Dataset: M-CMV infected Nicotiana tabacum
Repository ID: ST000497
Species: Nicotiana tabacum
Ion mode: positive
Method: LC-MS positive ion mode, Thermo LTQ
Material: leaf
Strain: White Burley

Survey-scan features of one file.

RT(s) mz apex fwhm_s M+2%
250 539.3 1.2e4 3 -
250 500.7 1.1e4 3 -
251 241.2 4.3e4 2 -
251 555.4 4.2e4 3 -
251 389.3 3.9e4 2 -
251 537.2 1.6e4 2 -
251 561.3 1.6e4 1 -
251 643.8 1.3e4 3 -
251 560.5 1.2e4 3 -
251 388.2 1.1e4 5 -
251 486.1 1.1e4 3 -
251 611.3 1.0e4 5 -
251 593.2 5.5e4 2 -
251 592.3 5.1e4 3 -
251 353.3 4.6e4 2 -
251 805.3 2.9e4 3 -
251 643.0 1.7e4 3 -
251 482.9 1.3e4 5 -
252 303.5 3.4e4 4 -
252 510.2 1.2e4 1 -
252 420.1 1.1e4 3 -
252 639.4 1.1e4 3 -
252 827.5 1.0e4 4 -
252 363.2 2.3e4 3 -
252 837.3 2.2e4 3 -
252 368.3 2.1e4 3 -
252 362.2 2.0e4 3 -
252 108.0 1.5e4 61 -
252 373.2 1.5e4 2 -
252 494.5 1.4e4 6 -
252 640.7 1.4e4 1 -
252 839.3 1.3e4 3 -
252 331.3 1.3e4 4 -
253 347.3 2.1e4 2 -
253 306.1 1.3e4 7 -
253 330.1 1.1e4 3 -
253 631.3 1.0e4 2 -
253 407.2 4.7e4 2 -
253 226.1 4.3e4 3 -
253 402.2 2.8e4 2 -
253 341.6 2.3e4 3 -
253 227.1 2.0e4 4 -
253 489.5 1.8e4 2 -
253 859.4 1.3e4 5 -
253 488.3 1.1e4 5 -
253 549.1 5.5e4 2 -
253 547.4 4.4e4 2 -
253 536.1 2.5e4 4 -
253 523.4 2.3e4 3 -
253 254.2 2.3e4 2 -
253 240.2 2.2e4 4 -
253 357.0 1.9e4 2 -
253 361.4 1.7e4 4 -
253 282.2 1.6e4 5 -
253 404.3 1.6e4 3 -
254 250.2 5.7e4 2 -
254 194.2 5.1e4 3 -
254 210.1 5.0e4 5 -
254 255.2 2.6e4 2 -
254 405.1 2.5e4 2 -
254 522.3 2.3e4 2 -
254 395.3 2.2e4 6 -
254 231.3 1.9e4 3 -
254 356.3 1.3e4 2 -
254 435.2 1.2e4 2 -
254 463.3 1.0e4 6 -
254 390.2 3.1e4 2 -
254 92.2 2.6e4 8 -
254 275.3 1.8e4 2 -
254 328.3 1.1e4 5 -
255 391.2 4.4e4 10 -
255 273.9 3.3e4 2 -
255 343.3 2.6e4 4 -
255 276.0 2.4e4 3 -
255 257.1 2.0e4 2 -
255 389.3 1.8e4 3 -
255 259.1 1.4e4 4 -
255 432.4 1.1e4 2 -
255 388.2 1.1e4 7 -
255 309.2 3.7e4 3 -
255 375.3 1.9e4 5 -
255 836.7 1.8e4 2 -
255 277.2 1.0e4 6 -
256 238.2 4.2e4 2 -
256 260.1 1.8e4 2 -
256 411.4 1.3e4 3 -
256 367.4 1.0e4 4 -
256 554.4 4.3e4 2 -
257 347.3 2.0e4 3 -
257 267.3 1.6e4 3 -
257 121.0 1.3e4 22 -
257 976.5 1.2e4 3 -
257 245.2 1.1e4 2 -
257 491.6 1.1e4 4 -
257 268.0 3.2e4 2 -
257 492.3 3.0e4 3 -
257 433.4 2.4e4 2 -
257 346.2 1.8e4 3 -
257 464.4 1.1e4 3 -
257 519.3 1.1e4 9 -
